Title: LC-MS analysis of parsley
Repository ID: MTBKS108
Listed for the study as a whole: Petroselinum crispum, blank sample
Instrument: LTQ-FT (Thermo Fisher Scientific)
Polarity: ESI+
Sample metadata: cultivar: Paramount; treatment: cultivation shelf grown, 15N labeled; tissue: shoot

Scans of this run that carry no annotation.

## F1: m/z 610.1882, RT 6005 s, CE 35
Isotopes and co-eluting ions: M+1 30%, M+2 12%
221.0925:5
267.0456:17
281.1655:9
284.9888:3
355.1041:100
371.0737:5
576.9259:3
591.5093:3

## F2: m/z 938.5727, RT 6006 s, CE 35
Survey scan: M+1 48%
417.0460:4
431.1793:5
433.3312:11
435.1070:6
453.2885:5
483.1883:4
600.7739:6
658.6488:6
721.4553:6
739.5797:28
757.6910:3
860.9833:3
881.1022:6
885.6096:8
893.8923:4
903.4987:100
919.6141:5
920.2382:3

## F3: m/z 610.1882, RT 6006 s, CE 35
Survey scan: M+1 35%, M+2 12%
221.1107:6
267.0897:19
281.1385:10
285.0403:3
355.0762:100
371.0430:4
591.5217:3

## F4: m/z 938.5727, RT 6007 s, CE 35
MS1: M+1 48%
418.4435:3
471.4974:12
472.4842:3
558.4858:3
575.5114:11
576.6290:3
649.6090:3
693.4704:3
703.6768:4
721.4455:12
739.4911:36
791.5158:4
867.3195:6
882.0104:3
885.4326:30
886.5096:6
903.4765:100
904.5318:59

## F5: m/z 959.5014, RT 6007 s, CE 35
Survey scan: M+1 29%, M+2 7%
471.3928:14
527.3353:16
681.6614:5
795.4910:100
796.5428:2
940.8876:3

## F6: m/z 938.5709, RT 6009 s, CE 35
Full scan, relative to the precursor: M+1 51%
364.2573:4
417.2009:12
433.3569:4
453.2561:7
471.4201:10
557.4382:6
575.3992:3
617.7809:3
658.4864:3
668.7089:3
739.4243:22
765.7980:3
807.6141:3
867.2189:4
885.5831:14
903.3720:100
919.6865:5
921.0837:5

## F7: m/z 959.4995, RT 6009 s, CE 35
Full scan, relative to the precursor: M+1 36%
471.2424:17
527.3721:18
665.5425:3
681.5999:3
795.4742:100

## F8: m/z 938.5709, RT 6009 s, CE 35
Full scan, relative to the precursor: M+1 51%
418.2967:3
453.2252:5
471.4329:6
557.6544:7
575.4130:6
703.3020:5
721.5193:9
722.5252:2
739.4571:18
740.5775:6
818.2061:4
867.4957:5
885.2806:13
886.3252:3
893.8207:3
895.7849:3
903.4283:100
904.5613:30

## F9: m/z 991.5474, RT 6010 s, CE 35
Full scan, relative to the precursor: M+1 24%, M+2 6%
419.4863:3
496.5787:18
497.4081:3
630.3285:2
641.5798:3
649.5630:3
697.4292:31
713.4044:100
737.4531:3
744.9343:2
807.2866:2
825.4066:2
921.6542:2
935.7690:2
945.7245:3
951.3134:3
952.5432:3
973.1816:6

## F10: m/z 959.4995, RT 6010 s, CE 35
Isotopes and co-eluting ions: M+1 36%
471.3035:19
527.2765:20
528.3660:4
665.6175:2
681.5176:6
795.5390:100
796.5524:39

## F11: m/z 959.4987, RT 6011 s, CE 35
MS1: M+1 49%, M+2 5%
471.3419:14
527.3869:13
681.6802:4
795.5667:100

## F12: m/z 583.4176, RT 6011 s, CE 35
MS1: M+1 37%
167.1021:12
209.1376:8
233.1768:9
249.2271:6
259.1437:6
311.3203:9
325.2531:6
351.3914:16
363.2244:12
375.3528:7
377.3210:38
401.3833:7
443.4219:10
490.4514:10
491.4702:30
547.4918:13
564.6341:31
565.5089:100

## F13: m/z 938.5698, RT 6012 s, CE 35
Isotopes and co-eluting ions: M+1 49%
471.4031:9
557.6504:4
575.5297:5
703.5109:3
721.4283:6
739.4776:25
867.5344:3
885.5607:17
903.4568:100
904.5543:9

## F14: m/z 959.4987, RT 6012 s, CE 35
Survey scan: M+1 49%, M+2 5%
471.2672:21
472.3988:5
527.3220:23
528.3263:5
681.5785:4
795.4952:100
796.5646:46

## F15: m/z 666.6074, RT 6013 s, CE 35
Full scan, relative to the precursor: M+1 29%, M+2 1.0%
228.9630:13
366.3635:12
373.6829:13
421.5106:11
436.3500:11
507.3622:11
554.3090:17
599.4565:17
605.9896:14
609.4168:10
610.3911:24
617.3679:14
621.8337:17
635.2870:10
637.3056:10
637.9874:9
639.4760:11
648.7745:100

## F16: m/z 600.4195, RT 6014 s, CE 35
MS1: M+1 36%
209.1632:20
219.1593:17
221.1941:27
223.1723:20
233.2125:21
299.3484:18
361.4061:22
363.3373:38
377.3419:27
391.4416:19
431.4289:19
465.4684:20
507.6905:19
541.4379:17
557.3583:42
563.4896:15
581.4880:87
582.6050:100

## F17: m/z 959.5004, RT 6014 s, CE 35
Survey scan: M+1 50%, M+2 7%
471.3232:17
472.3863:3
527.3668:17
528.4021:5
681.5307:3
795.4982:100
796.5738:40

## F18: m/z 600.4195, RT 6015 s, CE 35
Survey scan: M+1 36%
210.1724:11
219.0749:9
221.2346:9
233.1863:9
235.1722:12
239.2614:11
245.1670:8
299.2938:13
301.3760:10
363.3545:21
375.3179:14
378.1658:9
509.4319:12
565.3876:14
568.5282:9
582.3438:36
583.5561:100
586.5887:10

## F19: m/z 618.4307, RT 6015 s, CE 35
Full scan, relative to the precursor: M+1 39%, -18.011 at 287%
221.1053:17
259.3108:7
285.7348:7
352.2384:100
365.3912:12
378.4307:7
379.4446:6
389.2899:14
391.3714:15
431.4793:6
472.5043:6
525.4235:23
526.5047:22
538.3276:25
582.5272:10
599.4536:52
600.4357:78
603.4772:16

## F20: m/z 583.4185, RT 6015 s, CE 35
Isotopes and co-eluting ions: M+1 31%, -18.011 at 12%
208.9828:9
221.1212:13
273.2424:9
289.2728:8
351.2960:11
359.4226:10
363.4097:10
365.2528:10
375.4373:9
377.3793:23
415.2341:13
429.4520:10
490.5108:10
491.5040:29
527.4461:15
547.4335:19
564.5776:46
565.5273:100

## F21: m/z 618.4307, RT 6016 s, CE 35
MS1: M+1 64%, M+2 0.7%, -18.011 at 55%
209.2563:5
221.1984:11
237.1377:7
297.3466:6
311.3056:9
352.3906:100
365.4253:14
378.4353:10
389.3698:7
391.3723:9
392.2734:5
525.4526:27
526.5952:13
538.4601:20
559.4113:8
599.4146:42
600.4120:65
603.5270:10

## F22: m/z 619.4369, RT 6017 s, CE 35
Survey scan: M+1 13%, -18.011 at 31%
190.0136:8
211.2202:6
221.1714:15
247.1300:7
352.2814:84
353.3753:56
365.3613:14
375.3495:5
379.2598:10
392.3837:6
473.4053:18
491.1722:8
526.3807:8
527.5196:6
583.4525:10
586.5975:5
600.5406:25
601.5712:100

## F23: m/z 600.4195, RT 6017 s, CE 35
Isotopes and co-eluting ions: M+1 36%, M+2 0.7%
206.9547:17
221.1260:23
237.1775:14
285.2942:13
363.2905:15
365.2268:13
415.3366:13
429.3340:18
431.4634:23
508.5317:32
541.7864:24
542.5946:15
557.4180:36
564.5516:12
581.5237:86
582.4767:100
583.3024:16
585.4583:15

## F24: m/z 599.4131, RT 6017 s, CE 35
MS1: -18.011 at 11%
207.1494:9
209.1457:9
221.1511:12
283.1929:7
285.2587:7
299.1227:12
364.4424:6
391.3885:11
430.3890:8
431.4261:11
459.4160:7
465.3098:9
507.5157:19
540.8196:9
541.5286:22
563.3977:10
567.4184:11
581.4697:100

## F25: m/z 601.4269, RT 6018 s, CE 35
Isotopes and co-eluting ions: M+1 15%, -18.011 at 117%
221.1430:10
223.1394:7
235.1346:5
249.2182:5
261.2235:8
286.2766:5
287.2935:6
363.2912:4
393.2075:4
425.3673:4
491.5762:8
508.3041:8
509.4954:21
547.5047:7
558.5077:6
565.5455:9
582.6110:27
583.5925:100

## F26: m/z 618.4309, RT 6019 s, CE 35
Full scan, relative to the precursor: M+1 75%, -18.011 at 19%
221.0741:10
263.1711:7
337.3702:7
352.3156:100
365.3934:7
378.3832:22
389.2979:18
390.4340:5
391.4120:12
472.3669:6
525.3490:41
526.4216:28
538.5146:11
581.5585:7
582.4947:5
599.4706:53
600.5355:57
603.4998:14

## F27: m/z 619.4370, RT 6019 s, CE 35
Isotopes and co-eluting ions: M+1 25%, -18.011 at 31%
261.1750:6
337.3669:6
352.3190:46
353.3242:34
365.2725:11
379.2823:7
389.4079:17
421.2780:7
461.3475:6
473.5648:7
491.3752:8
519.5034:6
527.4439:12
539.4501:9
583.4988:15
600.7248:34
601.5225:100
604.5055:19

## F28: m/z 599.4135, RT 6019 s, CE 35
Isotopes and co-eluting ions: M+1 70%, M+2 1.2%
221.0401:12
299.2386:10
361.2090:7
377.3532:20
391.3402:8
417.4619:7
419.4488:12
431.3915:15
481.4294:7
499.3375:9
507.5190:15
540.4027:14
541.3994:54
542.4280:10
563.3345:14
567.4421:20
569.4947:7
581.5322:100

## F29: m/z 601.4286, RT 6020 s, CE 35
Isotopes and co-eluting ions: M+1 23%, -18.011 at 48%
209.1350:9
221.1878:23
275.1848:7
301.1624:15
373.6559:6
378.4191:7
379.4008:6
387.3644:7
415.3757:5
417.3160:6
455.8047:5
491.5172:10
509.4811:24
542.5045:6
543.5629:9
565.5021:22
582.8551:49
583.6313:100

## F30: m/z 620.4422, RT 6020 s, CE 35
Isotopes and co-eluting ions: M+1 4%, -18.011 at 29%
269.3212:8
296.2499:15
301.0400:7
334.2919:11
352.3857:17
353.3482:49
376.4465:9
379.6716:13
390.2191:23
473.5446:13
525.5609:15
527.4978:20
560.7347:13
561.6188:12
565.5522:9
584.5449:9
601.5204:94
602.5875:100

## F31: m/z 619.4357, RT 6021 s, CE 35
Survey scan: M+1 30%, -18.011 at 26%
287.2031:10
312.2875:16
352.4143:59
353.3531:33
365.3907:18
378.3577:13
389.2726:13
390.3565:12
391.3636:8
392.3176:12
491.1899:17
526.3902:22
527.5475:26
561.4948:13
583.7277:18
600.6570:34
601.4624:100
603.3967:10

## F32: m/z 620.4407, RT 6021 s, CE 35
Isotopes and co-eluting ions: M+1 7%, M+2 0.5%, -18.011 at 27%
221.1064:6
283.8263:9
295.2258:5
352.2208:26
353.3650:18
363.3671:8
379.3280:7
392.2994:9
395.0591:6
401.3109:6
473.4061:6
500.2992:6
514.1231:7
560.6697:6
583.7386:5
584.8194:5
601.6337:58
602.5873:100

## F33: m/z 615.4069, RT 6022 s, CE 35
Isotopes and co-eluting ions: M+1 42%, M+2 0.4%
181.1956:4
221.1531:23
223.2029:4
273.2081:5
285.1519:4
299.2980:5
363.9375:8
377.3255:8
391.2864:7
431.4466:9
515.4071:5
525.4942:86
543.4705:4
558.5640:22
559.3958:15
581.4365:15
598.4813:41
599.5255:100

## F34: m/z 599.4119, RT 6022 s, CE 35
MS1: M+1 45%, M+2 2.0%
221.2371:19
323.3813:10
377.3705:14
389.3236:9
391.4144:15
419.4570:14
431.3149:14
507.4647:24
540.3096:22
541.3317:59
542.4246:9
543.4700:11
563.4178:19
567.5303:29
568.4491:21
569.5203:13
580.5712:17
581.5560:100

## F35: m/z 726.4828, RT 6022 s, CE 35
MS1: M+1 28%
269.2249:2
437.4476:3
511.5031:7
529.4594:100
537.0920:3
541.3840:4
561.4912:37
562.6122:12
655.5765:4
673.4952:39
691.2504:10
695.3835:2
707.3552:10
708.4956:7

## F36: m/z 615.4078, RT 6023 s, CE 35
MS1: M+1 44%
221.1508:4
261.2304:5
311.1382:4
347.3588:3
358.1013:3
363.3339:5
371.2884:3
377.4199:6
389.3928:6
429.3712:18
445.4274:3
447.3835:4
523.3688:4
539.4748:5
555.3875:5
557.5057:34
579.4476:3
597.4481:100

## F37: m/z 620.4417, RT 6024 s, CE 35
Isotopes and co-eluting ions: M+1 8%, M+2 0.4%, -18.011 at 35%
303.1761:17
328.4012:11
352.3924:25
353.4005:34
354.3551:14
363.2666:24
389.3943:23
390.3128:16
391.3627:29
412.1370:12
448.7199:10
490.2457:13
527.4641:21
528.5355:12
562.4575:12
587.7027:12
601.6066:88
602.5276:100

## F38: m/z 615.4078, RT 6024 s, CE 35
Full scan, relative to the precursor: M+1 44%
209.1519:5
221.1941:15
287.3398:8
299.2604:5
347.1649:5
359.2742:4
365.2711:4
391.2872:6
419.6708:4
430.3599:8
431.3685:6
525.4622:76
543.5519:4
558.5130:17
559.5168:7
581.4106:15
598.5107:27
599.5167:100

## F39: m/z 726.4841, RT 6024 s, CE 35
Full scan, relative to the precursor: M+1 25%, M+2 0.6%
335.2013:3
511.5421:8
529.5441:100
547.4149:3
561.5722:23
562.5905:5
655.5181:3
663.3113:2
673.4214:44
679.5709:2
681.3867:2
690.7521:7
691.5662:7
708.4582:6
709.3941:2

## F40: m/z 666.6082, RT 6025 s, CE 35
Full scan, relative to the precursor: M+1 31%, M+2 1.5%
247.2225:9
284.9811:9
295.9388:8
334.2691:11
372.3429:7
522.2610:11
530.3033:9
578.5473:8
581.4504:13
599.6594:16
610.3959:11
617.4567:24
620.4971:8
622.6127:13
631.5350:14
636.3277:13
648.6021:100
649.3139:10

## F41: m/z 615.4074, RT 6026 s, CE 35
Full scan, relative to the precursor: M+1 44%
221.2331:4
233.1053:3
247.2104:3
261.2072:5
299.3104:3
311.1816:3
351.3693:4
363.2734:3
377.2659:5
389.3749:6
429.3253:17
445.4807:4
447.4399:3
539.5245:3
555.5020:4
557.4761:33
579.5976:3
597.4080:100

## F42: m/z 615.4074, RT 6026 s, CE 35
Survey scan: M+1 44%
221.0890:7
261.2298:8
327.1819:5
357.3575:7
363.3427:7
364.3830:8
378.4459:7
389.4093:6
429.4695:16
430.3968:7
497.4787:6
539.6009:6
556.8267:10
557.4377:50
558.5142:64
579.5037:6
597.4478:82
598.5410:100

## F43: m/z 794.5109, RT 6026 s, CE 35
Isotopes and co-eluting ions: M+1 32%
311.0739:4
325.3225:4
510.3210:4
546.5911:4
572.3377:3
581.4398:4
582.7250:8
597.5012:100
605.2414:4
625.5753:4
711.6463:4
731.9604:6
757.7239:7
759.2607:24
765.5927:5
775.5717:23
776.5595:14
777.4383:5

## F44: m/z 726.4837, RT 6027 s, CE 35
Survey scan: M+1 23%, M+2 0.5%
301.2417:2
375.3682:7
511.4926:11
529.5431:100
537.1834:4
547.5806:4
561.6423:18
562.6265:5
655.5408:2
673.4781:35
691.2630:14
707.6081:7
708.5211:8

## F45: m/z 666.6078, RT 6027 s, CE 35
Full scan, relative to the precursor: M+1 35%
326.3774:14
363.0807:10
370.1852:11
374.3654:12
401.2346:10
414.4653:29
473.5267:12
529.4128:15
534.9922:10
610.3864:32
612.5224:20
613.3510:15
617.3445:19
622.5358:8
648.6337:100
649.4923:28
653.5981:10
657.6247:11

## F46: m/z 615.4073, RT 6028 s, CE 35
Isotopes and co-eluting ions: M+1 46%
221.1571:5
247.2549:3
261.1885:6
273.2159:3
287.2335:3
311.3417:3
351.3138:3
377.4165:4
389.3485:4
429.4086:15
445.3775:3
447.3484:3
497.4769:3
539.4437:3
555.4025:4
557.4056:22
579.5480:3
597.3801:100

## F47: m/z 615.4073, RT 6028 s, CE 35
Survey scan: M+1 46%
221.2318:4
310.8933:4
351.3771:5
359.1008:5
364.2938:6
377.3767:11
412.3616:5
429.4243:13
430.4536:10
447.4036:5
514.7613:4
540.5272:4
557.3939:55
558.5201:46
573.9965:4
574.6514:4
597.4978:71
598.4564:100

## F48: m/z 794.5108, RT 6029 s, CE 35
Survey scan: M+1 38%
311.3226:4
341.3703:4
369.1459:16
427.0718:4
529.7607:5
579.5203:5
597.4695:100
613.5193:6
614.4254:6
615.2513:12
619.5044:8
663.6457:5
717.0558:6
733.7833:7
741.3016:6
750.2231:8
759.5102:19
776.4186:31

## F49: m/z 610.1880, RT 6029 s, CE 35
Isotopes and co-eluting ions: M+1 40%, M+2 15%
221.1276:5
267.0904:16
281.1653:10
284.9847:2
355.0905:100
371.0390:5
415.0807:2
576.9496:3

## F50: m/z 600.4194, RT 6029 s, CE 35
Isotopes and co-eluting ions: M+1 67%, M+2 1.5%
209.1858:18
219.1352:20
223.1804:18
233.1677:18
234.0275:41
275.1763:18
299.2937:21
363.2965:38
379.3187:18
415.1527:18
465.4636:19
543.3823:22
557.5026:46
563.5298:18
567.4413:21
581.5642:100
582.4498:98
585.5837:44

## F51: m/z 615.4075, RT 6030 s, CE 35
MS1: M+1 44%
261.2324:6
287.1796:3
313.2644:3
359.2619:4
363.7350:4
379.3717:3
389.3594:4
429.4178:9
430.5005:10
498.5203:3
538.5480:4
555.6053:5
557.4666:41
558.5091:37
571.5036:4
580.7298:3
597.5734:67
598.5704:100

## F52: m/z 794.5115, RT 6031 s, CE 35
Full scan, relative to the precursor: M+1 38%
311.1881:5
365.3001:5
409.4185:7
499.3842:7
579.3425:13
596.9595:13
597.5782:100
605.7222:7
613.7558:4
615.1364:14
621.4050:6
659.4180:5
678.4443:7
709.3586:5
734.3172:5
759.2808:31
775.4677:28
776.3908:5

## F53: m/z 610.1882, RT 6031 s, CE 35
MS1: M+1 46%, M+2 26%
221.1305:5
267.0727:18
281.0922:10
284.9510:2
355.1462:100
371.0602:5
414.9974:2
576.9991:2

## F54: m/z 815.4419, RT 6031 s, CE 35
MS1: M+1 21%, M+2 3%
360.3802:38
507.2648:100
522.5743:31
537.3049:84
565.4099:66
608.9101:18
633.0853:32
641.7971:29
673.8212:16
722.5016:21
744.6354:20
755.6129:43
758.8444:18
763.6100:35
769.0799:28
787.3605:18
796.4308:78
797.3712:60

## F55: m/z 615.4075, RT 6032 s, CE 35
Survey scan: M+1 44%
262.1315:5
313.2784:6
378.3194:6
379.3472:5
430.8098:6
431.4380:10
445.5105:6
446.3210:5
515.5227:5
523.6021:5
525.4793:25
539.3555:6
557.4677:5
558.5131:46
559.5480:31
581.4619:11
598.5642:63
599.4444:100

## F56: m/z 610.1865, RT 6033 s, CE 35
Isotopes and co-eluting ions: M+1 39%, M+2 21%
221.0785:4
267.0894:17
281.0981:9
284.9649:3
355.1409:100
370.9858:4
415.1324:2
577.0088:2

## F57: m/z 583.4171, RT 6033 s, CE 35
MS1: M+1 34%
167.1082:9
209.2031:12
233.1681:19
237.1295:10
259.2415:9
311.1932:12
351.3031:19
363.3391:19
376.7331:11
377.3922:31
391.3942:12
429.3351:10
431.4406:10
490.4139:35
491.4669:33
547.5903:10
564.5135:52
565.5803:100

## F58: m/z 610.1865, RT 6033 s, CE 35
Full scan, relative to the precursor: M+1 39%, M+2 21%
221.0184:5
267.0093:15
268.0125:4
281.0826:9
282.1482:2
284.9751:2
355.1169:100
356.0943:28
371.0222:4

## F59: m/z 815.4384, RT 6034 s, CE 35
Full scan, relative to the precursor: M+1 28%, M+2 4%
448.3478:14
487.5967:23
507.3196:100
537.1422:69
565.4404:19
577.3215:15
597.9506:23
615.1398:18
650.5980:31
667.5230:18
719.5721:20
757.4940:15
769.7143:23
771.5411:15
779.5887:18
792.5779:15
796.6357:34
797.7366:17

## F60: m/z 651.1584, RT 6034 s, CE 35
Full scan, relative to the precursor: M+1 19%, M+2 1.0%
271.0882:100
433.1649:6
475.2404:4
519.1954:68
565.2162:8
632.6533:6

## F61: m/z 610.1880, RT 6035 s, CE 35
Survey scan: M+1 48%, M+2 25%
221.1482:5
267.0079:14
268.0083:6
281.0532:9
282.0978:3
284.8936:2
355.0637:100
356.1623:35
371.0825:5

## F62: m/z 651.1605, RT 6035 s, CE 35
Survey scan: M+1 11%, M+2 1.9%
271.0836:100
403.1921:3
433.1182:6
475.2424:4
519.1998:60
565.2374:5
632.6542:4
633.5594:3

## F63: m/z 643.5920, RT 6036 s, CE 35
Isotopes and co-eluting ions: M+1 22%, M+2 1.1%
335.3555:10
336.0977:4
539.4025:27
540.4952:11
556.4831:18
565.5016:5
583.3072:49
584.2835:8
597.3841:6
598.7370:4
599.4680:23
600.4262:6
601.4042:13
607.6300:4
611.3665:6
615.5307:4
625.4344:100
626.3696:17

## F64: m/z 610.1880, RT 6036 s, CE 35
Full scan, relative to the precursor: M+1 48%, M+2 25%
221.1486:8
222.1364:4
267.0115:18
268.0435:11
269.0735:11
281.0826:14
282.0842:8
283.1075:5
285.0336:3
355.1268:91
356.0823:100
357.0483:74
370.9878:4
372.0021:5
372.9897:3
577.9474:5
593.5707:4
594.5518:3

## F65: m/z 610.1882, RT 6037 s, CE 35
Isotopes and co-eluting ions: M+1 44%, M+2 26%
221.1482:6
267.0082:15
268.0893:4
281.0891:8
282.0898:3
284.9641:2
355.1010:100
356.1015:34
371.0568:6
576.8702:2

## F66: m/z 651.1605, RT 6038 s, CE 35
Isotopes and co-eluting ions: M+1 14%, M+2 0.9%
271.0701:100
403.2211:3
433.1573:6
475.1799:3
519.1848:66
565.1630:7
632.7910:4
633.7549:3

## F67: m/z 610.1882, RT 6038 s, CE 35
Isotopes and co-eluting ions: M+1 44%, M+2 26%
221.1043:9
222.0746:3
266.9782:24
268.0558:10
269.0129:15
281.0941:11
282.1168:7
283.1153:8
355.0918:90
356.0899:89
357.0813:100
370.9993:5
372.0847:5
373.0854:5
577.9025:3
579.0477:3
593.3595:5
594.8295:4

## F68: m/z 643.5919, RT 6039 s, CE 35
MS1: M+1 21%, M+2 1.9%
371.7298:2
539.3074:21
540.4126:6
555.3246:3
556.3500:16
557.5259:2
583.2625:33
583.8857:3
584.5031:9
597.4533:2
599.3323:14
600.3603:5
601.4431:3
611.2971:2
615.2961:4
616.0721:4
625.3348:100
626.3755:22

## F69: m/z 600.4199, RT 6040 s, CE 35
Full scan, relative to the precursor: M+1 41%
195.2206:21
210.1768:20
223.1192:24
234.1656:23
299.1807:38
362.7204:31
363.4503:29
541.4350:22
543.5301:39
557.4970:35
558.3023:19
565.6430:22
568.4422:27
569.4477:39
582.5461:57
583.5115:100
585.3445:19
586.2764:41

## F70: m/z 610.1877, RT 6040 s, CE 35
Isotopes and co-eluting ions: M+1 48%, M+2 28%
221.1769:6
222.1467:4
267.0419:19
268.0603:10
269.0922:9
281.0807:10
282.0965:5
283.1826:6
355.0804:87
356.0563:100
357.1572:72
371.0439:6
372.0668:5
373.0456:3
417.1940:2
577.9518:3
579.0844:4
593.4503:5

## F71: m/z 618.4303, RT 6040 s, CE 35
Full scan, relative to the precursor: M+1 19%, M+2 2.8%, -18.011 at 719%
221.2228:18
273.9850:7
287.3419:10
311.0970:6
319.0774:8
326.3667:7
352.3184:57
360.9935:11
391.3704:22
437.3021:12
512.3229:7
526.5295:10
544.4839:7
561.7725:10
582.3368:8
589.4772:10
599.5435:31
600.4647:100

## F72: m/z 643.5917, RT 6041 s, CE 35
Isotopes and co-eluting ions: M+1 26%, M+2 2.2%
539.3983:21
540.4684:5
555.4750:3
556.3956:12
557.5800:3
565.3598:3
583.3847:35
584.3954:9
599.3515:19
600.2462:4
601.3750:5
615.5563:4
625.3293:100
626.4296:15

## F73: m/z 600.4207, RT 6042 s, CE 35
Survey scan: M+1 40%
209.1439:23
234.2219:23
283.2339:20
362.2310:18
363.3537:52
364.3427:24
379.1193:20
541.4396:30
542.4533:28
543.4658:48
557.4293:42
558.3353:30
567.7158:22
568.6064:22
569.5359:25
582.6914:100
583.5803:89
585.4288:28

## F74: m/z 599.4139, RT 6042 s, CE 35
221.1305:8
251.0049:4
391.2797:8
393.4050:6
427.3346:4
431.5143:5
463.5011:8
507.5111:12
540.3292:14
541.3835:100
542.4034:28
543.4622:4
563.4489:12
567.4177:62
568.3838:31
569.4416:13
580.8179:16
581.4527:63
